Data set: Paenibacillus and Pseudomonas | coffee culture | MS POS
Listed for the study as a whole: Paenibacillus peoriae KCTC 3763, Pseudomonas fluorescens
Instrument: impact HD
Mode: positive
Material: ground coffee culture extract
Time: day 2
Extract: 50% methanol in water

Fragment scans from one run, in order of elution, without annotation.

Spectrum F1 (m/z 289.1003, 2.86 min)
strong (>30%): 229.0731 230.0793 289.1013
medium (5-30%): 80.9848 148.0385 160.0433 186.0625 202.0573 214.0583 216.0738 228.0773 242.0950 243.0911 244.1061 272.1068 287.0919 287.1266 287.1592

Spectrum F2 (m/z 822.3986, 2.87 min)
strong (>30%): 155.0580 368.1443 481.2354 822.4057
medium (5-30%): 110.0285 156.0420 159.0586 240.0742 257.1034 324.1295 341.1587 342.1425 369.1469 453.2382 482.2334 667.3231 804.3850 820.3888

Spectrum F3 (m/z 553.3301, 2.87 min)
strong (>30%): 184.0780 230.0895
medium (5-30%): 86.0481 163.0058 171.1180 183.0848 185.0815 195.0580 199.1176 212.0774 229.1057 229.1293 267.1273 343.1858 550.2039 550.2501 550.2978 551.2119

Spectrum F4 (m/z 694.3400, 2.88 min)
strong (>30%): 110.0284 155.0583 156.0424 159.0581 240.0747 694.3399
medium (5-30%): 86.0479 160.0607 163.0057 324.1302 325.1158 325.1730 341.1594 342.1446 353.1698 539.2587 648.3270 676.3250

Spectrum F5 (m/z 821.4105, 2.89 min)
strong (>30%): 110.0279 155.0582 368.1447 369.1326 481.2361 821.4113
medium (5-30%): 156.0429 159.0578 240.0751 324.1294 341.1584 342.1416 482.2271 667.3226 804.3860 805.3760 818.3125 819.3912

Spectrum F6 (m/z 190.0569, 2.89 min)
strong (>30%): 146.0234 147.0320 148.0400 190.0574
medium (5-30%): 108.0004 109.0080 118.0228 130.0267 132.0409 133.0139 133.0415 134.0217 144.0448 160.0414 162.0225 162.0577 172.0435 174.0598

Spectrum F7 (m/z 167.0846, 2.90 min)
strong (>30%): 95.0145 97.0297 124.0223 125.0312 167.0865
medium (5-30%): 94.0205 96.0222 110.0182 111.0130 120.0400 123.0169 123.0499 124.9832 137.0326 141.0198 147.0326 148.0406 152.0579

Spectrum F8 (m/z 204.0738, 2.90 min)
strong (>30%): 122.0191 130.0268 146.0248 160.0419 161.0504 178.0541 188.0417 204.0738
medium (5-30%): 117.0155 118.0242 132.0417 134.0236 136.0381 159.0334 175.0683 176.0394 202.0597 202.0953

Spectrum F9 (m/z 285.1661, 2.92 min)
strong (>30%): 105.0248 119.0443 131.0479 145.0652 155.0508 157.0654 159.0838 169.0693 183.0867 197.1031 211.1238 239.1550 242.0586 268.0770 268.1013 283.0907 283.1253 285.1620

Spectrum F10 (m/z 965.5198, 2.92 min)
strong (>30%): 285.1661 303.1790
medium (5-30%): 163.0259 239.1571 286.1708 304.1819
weak (<5%): 145.0136 163.0064 229.0944 257.1332 287.1747 429.2214 962.3566 962.4305 963.3933 963.4521

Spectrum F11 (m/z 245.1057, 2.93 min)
strong (>30%): 111.9965 120.0406 122.0204 146.0257 154.0390 158.0613 159.0343 159.0584 160.0412 174.0601 187.0648 188.0417 200.0426 200.0791 202.0578 229.0503 243.0924 245.1097

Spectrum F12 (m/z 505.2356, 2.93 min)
strong (>30%): 147.0077 329.1588 347.1734 505.2359
medium (5-30%): 110.0268 120.0403 136.9863 137.0222 161.0259 163.0062 195.0592 260.1080 293.1353 311.1477 326.1978 344.2066 502.1977 503.1938

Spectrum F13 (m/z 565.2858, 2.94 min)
strong (>30%): 110.0282 155.0582 159.0577 565.2862
medium (5-30%): 111.0312 156.0443 160.0612 187.0575 197.0999 296.1317 324.1287 341.1587 520.2628 521.2675 548.2588
weak (<5%): 279.1043 549.2625 563.2222

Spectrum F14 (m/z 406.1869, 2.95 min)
strong (>30%): 136.0377 152.0723 247.0852
medium (5-30%): 80.9834 86.0481 95.9982 120.0410 132.0642 137.0225 141.0284 149.0348 163.0056 180.0714 195.0589 202.0588 209.1019 248.0869 404.1680

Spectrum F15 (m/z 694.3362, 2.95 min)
strong (>30%): 110.0285 155.0583 156.0428 159.0576 163.0057 692.2515 694.3372
medium (5-30%): 86.0478 136.0367 240.0754 324.1313 342.1459 353.1674 540.2527 565.2869 676.3148 691.3475 692.3459

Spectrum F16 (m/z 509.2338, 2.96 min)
strong (>30%): 147.0081 163.0059 195.0587 329.1593 347.1712 506.2355 507.2307 509.2290
medium (5-30%): 86.0473 110.0291 120.0401 137.0219 150.0562 158.0840 190.0585 204.0366 213.0655 293.1362

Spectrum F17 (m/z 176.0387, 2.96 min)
strong (>30%): 130.0255 133.0138 134.0220 148.0399 176.0396
medium (5-30%): 92.0030 93.0106 117.0154 118.0235 120.0389 131.0349 132.0055 132.0407 146.0238 147.0316 150.0195 160.0410 174.0610

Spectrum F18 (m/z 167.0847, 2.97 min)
strong (>30%): 109.0323 137.0330 138.0408
medium (5-30%): 83.0121 95.0142 110.0398 111.0127 123.0160 124.0230 125.0319 139.0432 148.0379 152.0590 167.0849
weak (<5%): 97.0302 120.0409 121.0344 122.0432

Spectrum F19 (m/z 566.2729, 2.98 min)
strong (>30%): 110.0282 156.0424 159.0577 566.2729
medium (5-30%): 111.0311 155.0581 157.0455 160.0611 187.0569 197.1004 296.1323 324.1310 325.1155 342.1425 520.2626 548.2593
weak (<5%): 132.0425 279.1037

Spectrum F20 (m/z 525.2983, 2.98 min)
strong (>30%): 110.0283 227.0892 523.2155
medium (5-30%): 86.0479 120.0397 158.0832 163.0059 195.0590 209.0750 214.0776 329.1573 334.0928 366.1256 522.1767 522.2165 522.2773 523.1747 525.2961

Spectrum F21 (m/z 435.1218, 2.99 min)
strong (>30%): 80.9841 120.0394 195.0581 204.0748 215.0435 243.0415 261.1033 432.1793 433.1710
medium (5-30%): 110.0258 136.0370 147.0077 163.0049 175.0079 197.0307 289.0992 406.1892 418.1476

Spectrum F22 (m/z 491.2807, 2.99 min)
strong (>30%): 147.0081 213.0643 293.1353 311.1478 329.1609 489.2073
medium (5-30%): 120.0391 136.0379 163.0070 189.0251 195.0586 233.1054 294.1401 299.1205 330.1619 392.2057 488.2161 489.1631

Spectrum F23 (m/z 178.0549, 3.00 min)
strong (>30%): 107.9998 118.0232 121.0355 122.0412 132.0054 133.0143 134.0213 135.0531 136.0612 146.0237 148.0390 150.0192 160.0413 176.0381 178.0574
medium (5-30%): 117.0155 120.0388 176.0770

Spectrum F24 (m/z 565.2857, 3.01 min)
strong (>30%): 110.0284 155.0579 156.0424 159.0578 565.2881
medium (5-30%): 86.0485 160.0611 163.0054 197.1004 198.0967 296.1349 324.1302 325.1148 342.1428 520.2636 548.2591 562.2347 563.2247

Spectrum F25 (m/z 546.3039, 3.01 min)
strong (>30%): 195.0591 546.3040
medium (5-30%): 313.1656 366.2306 367.2328 384.2439 544.2010
weak (<5%): 84.0313 136.0376 147.0090 163.0049 166.0529 177.0242 196.0622 235.1192 295.1488 385.2452 543.2349

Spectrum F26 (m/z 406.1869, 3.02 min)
strong (>30%): 80.9842 136.0379 150.0560
medium (5-30%): 86.0478 95.9985 120.0401 132.0639 137.0406 152.0728 178.0551 195.0587 202.0593 209.1026 247.0847 263.1562 386.1501 404.1473 404.2351

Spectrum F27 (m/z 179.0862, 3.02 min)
strong (>30%): 111.0024 121.0357 135.0537 136.0612 139.0015
medium (5-30%): 88.9911 106.0214 108.0005 122.0428 133.0366 134.0187 134.0567 137.0699 150.0787 160.0415 161.0735 164.0715 179.0873

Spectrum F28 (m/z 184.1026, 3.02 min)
strong (>30%): 95.0010 96.0011 122.0207 123.0433 128.0263 130.0249 140.0086 141.0211 143.0374 164.0418 182.0285 182.0571
medium (5-30%): 94.0161 107.9987 112.0082 124.0341 154.0297 168.0434

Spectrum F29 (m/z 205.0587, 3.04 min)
strong (>30%): 115.0120 116.0198 117.0284 145.0286 163.0419 178.0553 205.0591
medium (5-30%): 141.0328 144.0202 146.0257 147.0083 159.0491 160.0422 161.0275 162.0334 179.0573 187.0504 190.0327

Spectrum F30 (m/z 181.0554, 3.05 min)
strong (>30%): 111.0018 121.0350 135.0532 139.0022 181.0549
medium (5-30%): 83.0008 94.0178 98.9304 120.0378 123.0262 124.0371 134.0575 136.0632 137.0644 138.0525 139.0383 150.0535 162.0575

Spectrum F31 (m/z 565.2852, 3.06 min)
strong (>30%): 110.0280 156.0427 159.0578
medium (5-30%): 155.0580 160.0601 163.0068 197.1000 324.1322 325.1140 342.1432 520.2627 548.2621 562.2050 562.2538 562.3013 563.2395 563.2692 565.2866

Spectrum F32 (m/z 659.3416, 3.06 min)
strong (>30%): 120.0406 163.0054 169.0653 227.0801 344.1662 656.2353 656.2930 657.2510 657.3323 659.3452
medium (5-30%): 86.0480 110.0289 141.0653 156.0429 177.0229 195.0590 253.1052 345.1696

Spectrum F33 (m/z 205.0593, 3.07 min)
strong (>30%): 108.0003 108.9849 115.0128 117.0264 123.0154 130.0265 134.0209 145.0296 146.0242 148.0400 158.0262 160.0414 161.0383 162.0572 176.0403 178.0557 188.0408 205.0593

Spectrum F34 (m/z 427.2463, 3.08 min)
strong (>30%): 86.0482 154.0874 195.0577 197.0995 216.0965 425.1657 425.2025
medium (5-30%): 83.9953 110.0254 137.0222 163.0075 177.0238 203.1130 235.1224 267.1296 313.1407 408.1382 424.1640

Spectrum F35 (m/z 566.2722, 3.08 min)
strong (>30%): 110.0283 155.0573 156.0424 159.0575 564.2253 566.2657
medium (5-30%): 86.0477 120.0397 136.0376 163.0053 181.1388 187.0579 195.0588 325.1151 342.1433 520.2621 563.2294 564.3375

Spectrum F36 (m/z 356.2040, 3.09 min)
strong (>30%): 86.0484 197.0988 331.1499 354.1237 354.1544
medium (5-30%): 98.0137 98.0504 122.0553 129.0275 132.0618 137.0229 148.0408 163.0059 163.0896 190.0580 310.1304 338.1231 340.1053

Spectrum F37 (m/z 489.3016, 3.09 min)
strong (>30%): 86.0479 120.0404 152.0716 180.0704 195.0594 486.2025 487.2032 489.3006
medium (5-30%): 84.0320 110.0268 137.0208 163.0056 189.0247 209.1014 216.0770 227.1145 231.0892 243.1104

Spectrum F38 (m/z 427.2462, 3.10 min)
strong (>30%): 86.0482 197.0992
medium (5-30%): 120.0402 148.0397 157.0992 163.0078 185.0989 190.0569 195.0585 203.1114 216.0952 229.0715 235.1215 267.1309 281.1290 313.1393 425.1689 425.1973

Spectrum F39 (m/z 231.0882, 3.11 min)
strong (>30%): 121.0355 215.0557 216.0626 231.0894
medium (5-30%): 199.0585 217.0636
weak (<5%): 108.0254 122.0414 144.0444 159.0582 160.0413 163.0044 172.0431 176.0376 186.0602 187.0586 188.0758 200.0629

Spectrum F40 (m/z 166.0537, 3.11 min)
strong (>30%): 133.0143 148.0398 166.0534
medium (5-30%): 94.0181 105.0112 106.0204 109.0091 110.0182 118.0231 120.0032 120.0408 122.0189 123.0250 124.0361 137.0342 146.0231 147.0340 149.0428

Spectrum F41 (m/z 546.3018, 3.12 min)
strong (>30%): 546.3035
medium (5-30%): 86.0485 163.0061 195.0591 231.0895 313.1641 366.2305 384.2426 385.2432 543.2383 544.2166
weak (<5%): 80.9843 110.0292 120.0407 147.0073 177.0238 362.1565 367.2315

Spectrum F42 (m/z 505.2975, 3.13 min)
strong (>30%): 152.0720 180.0714 505.2982
medium (5-30%): 70.0133 141.0289 153.0755 155.0462 183.1194 209.1009 406.2242
weak (<5%): 80.9845 83.0004 86.0482 181.0748 211.1176 240.1475 360.2169 503.1854

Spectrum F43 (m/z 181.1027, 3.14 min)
strong (>30%): 138.0414 139.0489
medium (5-30%): 95.0137 109.0334 111.0494 137.0327 181.1035
weak (<5%): 98.9301 110.0429 121.0352 122.0177 122.0418 123.0138 125.0308 135.0528 140.0515 141.0203 162.0585

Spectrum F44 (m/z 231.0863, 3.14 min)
strong (>30%): 121.0356 215.0551 216.0607
medium (5-30%): 143.0491 152.0277 160.0426 167.0517 172.0446 173.0310 174.0339 186.0610 187.0653 188.0516 189.0621 190.0314 198.0417 199.0557 201.0289

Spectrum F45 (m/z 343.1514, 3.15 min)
strong (>30%): 95.9989 120.0398 136.0387 137.0216 146.0231 160.0414 177.0256 184.0672 206.0544 256.0770 270.0920 284.1103 298.1261 324.1104 326.1202 341.1400 341.1762 343.1553

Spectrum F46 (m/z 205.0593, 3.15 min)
strong (>30%): 118.0239 132.0417 146.0245 148.0403 161.0499
medium (5-30%): 117.0161 122.0181 133.0152 133.0464 144.0453 147.0318 160.0417 162.0571 176.0395 176.0751 178.0557 188.0403 192.0122

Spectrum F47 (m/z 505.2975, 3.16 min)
strong (>30%): 152.0719 180.0715 505.2981
medium (5-30%): 70.0118 141.0282 161.0250 181.0731 183.1189 209.1015 395.1801 406.2242 502.1936 503.2042
weak (<5%): 95.9984 153.0754 163.0066 195.0589 360.2123

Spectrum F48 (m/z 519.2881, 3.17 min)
strong (>30%): 120.0399
medium (5-30%): 86.0476 101.0256 110.0283 121.0432 152.0720 163.0053 165.0693 180.0732 197.1006 227.0902 233.1422 242.1266 261.1027 276.1149 278.1314 516.2048 517.2319

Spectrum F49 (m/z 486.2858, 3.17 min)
strong (>30%): 86.0479 195.0593 197.1000 227.1142 242.1275 243.1114 483.2121 484.1891 484.2252
medium (5-30%): 83.9952 84.0324 128.1034 131.0793 136.0375 152.0723 180.0711 260.1398 483.2434

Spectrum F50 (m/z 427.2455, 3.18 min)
strong (>30%): 86.0481 120.0405 137.0232 154.0879 157.0989 163.0049 169.1004 195.0590 197.1004 313.1377 424.1714 424.2070 425.1640 425.1986 425.2341
medium (5-30%): 80.9836 216.0767 408.1367

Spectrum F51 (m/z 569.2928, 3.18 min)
strong (>30%): 569.2956
medium (5-30%): 80.9836 110.0267 152.0724 159.0575 163.0063 180.0712 183.1208 195.0583 211.1184 216.0976 259.0870 328.2084 456.2052 457.2094 566.2717 567.2277
weak (<5%): 341.1625

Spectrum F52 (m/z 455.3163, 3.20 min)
strong (>30%): 86.0481 183.1189 195.0598 211.1175 453.2025
medium (5-30%): 70.0125 116.0286 140.1067 152.0358 163.0052 197.1013 202.0592 245.1629 295.1274 342.2261 452.1656 452.1955 453.1670

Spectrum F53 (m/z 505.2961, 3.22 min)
strong (>30%): 152.0717 180.0710 285.1660 395.1797 505.2980
medium (5-30%): 110.0276 120.0400 126.9998 147.0074 163.0060 195.0584 205.0421 209.1013 211.1211 267.1108 345.1534 502.1909 503.2130

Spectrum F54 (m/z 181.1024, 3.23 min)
strong (>30%): 123.0151 137.0326 138.0405 139.0491 151.0518 152.0592
medium (5-30%): 95.0120 109.0325 111.0133 111.0498 123.0508 124.0226 125.0303 133.0302 162.0574 166.0753 179.0571 181.1028

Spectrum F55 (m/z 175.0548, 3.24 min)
strong (>30%): 107.0153 130.0268 131.0241 132.0295 133.0128 134.0220 145.0394 146.0470 147.0556 175.0555
medium (5-30%): 103.0106 108.0008 117.0160 118.0232 133.0355 146.0225 148.0410 157.0409

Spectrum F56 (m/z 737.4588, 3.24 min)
strong (>30%): 98.0511 211.1545 239.1526 245.0906 338.2305 737.4603
medium (5-30%): 163.0067 212.1593 310.2342 395.2538 578.3654 606.3611 607.3629 734.2892 734.3452 735.3387 735.3838 735.4517

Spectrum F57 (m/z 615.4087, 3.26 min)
strong (>30%): 173.0972 183.0834 201.0957 272.1418 282.1625 300.1756 371.2187
medium (5-30%): 72.0287 86.0480 157.1001 171.0810 185.0987 245.1633 283.1655 284.1777 372.2213 385.2349 484.3097

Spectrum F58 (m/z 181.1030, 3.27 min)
strong (>30%): 110.0048 111.0130 125.0312 137.0337 152.0600
medium (5-30%): 83.0113 94.0191 95.0136 97.0305 105.0270 121.0355 123.0149 135.0545 136.0731 138.0407 139.0477 151.0518 181.1040

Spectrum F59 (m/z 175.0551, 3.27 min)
strong (>30%): 132.0297 145.0395 146.0476 147.0548 175.0554
medium (5-30%): 91.0078 104.0054 107.0180 108.0020 118.0240 130.0259 131.0227 133.0139 133.0360 134.0213 146.0249 148.0416 160.0429

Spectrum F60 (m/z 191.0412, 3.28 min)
strong (>30%): 138.0280 146.0237 147.0312 148.0375 164.0375
medium (5-30%): 91.0067 110.0279 119.0074 131.0329 132.0200 134.0210 135.0541 136.0386 148.0131 162.0597 163.0414 173.0737 174.0585

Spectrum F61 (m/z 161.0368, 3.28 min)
strong (>30%): 133.0376 134.0217 161.0372
medium (5-30%): 79.0041 91.0075 92.9873 98.9298 104.0108 106.0226 115.0115 117.0160 118.0133 119.0173 120.0020 120.0394 132.0304 144.0429 146.0224

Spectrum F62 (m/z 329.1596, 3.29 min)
strong (>30%): 137.0219 329.1599
medium (5-30%): 123.0029 143.0484 147.0085 151.0402 161.0273 200.0697 202.0629 213.0656 237.1034 240.0791 265.1028 282.0971 293.1345 311.1477 327.1219 327.1615

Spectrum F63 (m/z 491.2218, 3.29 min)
strong (>30%): 147.0083 293.1354 311.1486 329.1599
medium (5-30%): 161.0272 195.0587 213.0652 219.1238 251.0847 251.1199 253.0985 294.1372 312.1501 330.1629 331.1743 488.1962 489.1997 491.2155

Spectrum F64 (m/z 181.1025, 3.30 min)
strong (>30%): 111.0129 137.0333 152.0589
medium (5-30%): 83.0110 97.0315 98.9310 109.0329 110.0042 115.0112 123.0143 123.0506 125.0313 138.0382 139.0468 151.0520 153.0628 166.0791 181.1030

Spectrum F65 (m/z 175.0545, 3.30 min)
strong (>30%): 131.0229 132.0289 133.0140 145.0397 146.0465 147.0567 160.0413 175.0546
medium (5-30%): 80.9837 118.0233 130.0273 133.0366 134.0217 136.0385 146.0218 148.0376 158.0238 159.0339

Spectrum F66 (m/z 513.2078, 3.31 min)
strong (>30%): 513.2068
medium (5-30%): 86.0486 110.0274 120.0388 136.0386 163.0060 177.0242 195.0589 219.1254 294.1287 296.1103 336.1170 400.1812 496.1893 510.1764 510.2237 511.2025 511.2335

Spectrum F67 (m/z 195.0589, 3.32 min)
strong (>30%): 138.0287 195.0594
medium (5-30%): 110.0286 123.0022
weak (<5%): 83.0115 108.9964 139.0321

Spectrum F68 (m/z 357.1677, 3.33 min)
strong (>30%): 95.9985 120.0396 146.0238 357.1700
medium (5-30%): 86.0479 103.0113 131.0099 137.0217 162.0591 163.0042 166.0539 192.0379 197.1017 207.0880 340.1082 340.1356 355.1260 355.1552

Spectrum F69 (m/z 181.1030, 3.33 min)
strong (>30%): 111.0117 137.0335
medium (5-30%): 83.0123 97.0302 98.9303 107.0278 109.0340 110.0039 121.0321 123.0167 125.0306 134.0217 138.0395 139.0446 151.0525 152.0601 165.0585 181.1030

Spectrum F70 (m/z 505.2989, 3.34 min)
strong (>30%): 86.0473 152.0720 158.0843 235.1206 502.1919 503.1881 503.2100 505.2968
medium (5-30%): 120.0397 163.0064 180.0713 195.0580 233.1421 236.1245 253.1709 406.2234 502.2468 503.2569

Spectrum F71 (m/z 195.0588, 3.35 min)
strong (>30%): 138.0286 195.0589
medium (5-30%): 83.0117 110.0281 123.0027 139.0316
weak (<5%): 108.9959

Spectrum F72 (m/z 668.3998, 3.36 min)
strong (>30%): 86.0482 312.1032 397.1968 425.1946 538.2849
medium (5-30%): 163.0055 199.1517 227.1498 284.1042 398.2028 426.1972 510.2903 539.2901 665.2493 665.3170 666.2545 666.3153 666.3611

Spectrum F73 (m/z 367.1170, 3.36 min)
strong (>30%): 163.0058
medium (5-30%): 120.0396 135.0060 136.0390 137.0210 144.9922 146.0237 164.0078 188.0413 190.0574 191.0415 238.0698 292.1113 350.1223 351.1141 365.1425 365.1671 367.1186

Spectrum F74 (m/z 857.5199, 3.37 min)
strong (>30%): 857.5211
medium (5-30%): 86.0479 163.0060 409.2330 561.3329 854.4014 855.2759 855.3268 855.3918 855.4454
weak (<5%): 110.0279 136.0355 177.0234 262.0979 319.1236 476.2132 494.2260 744.4366
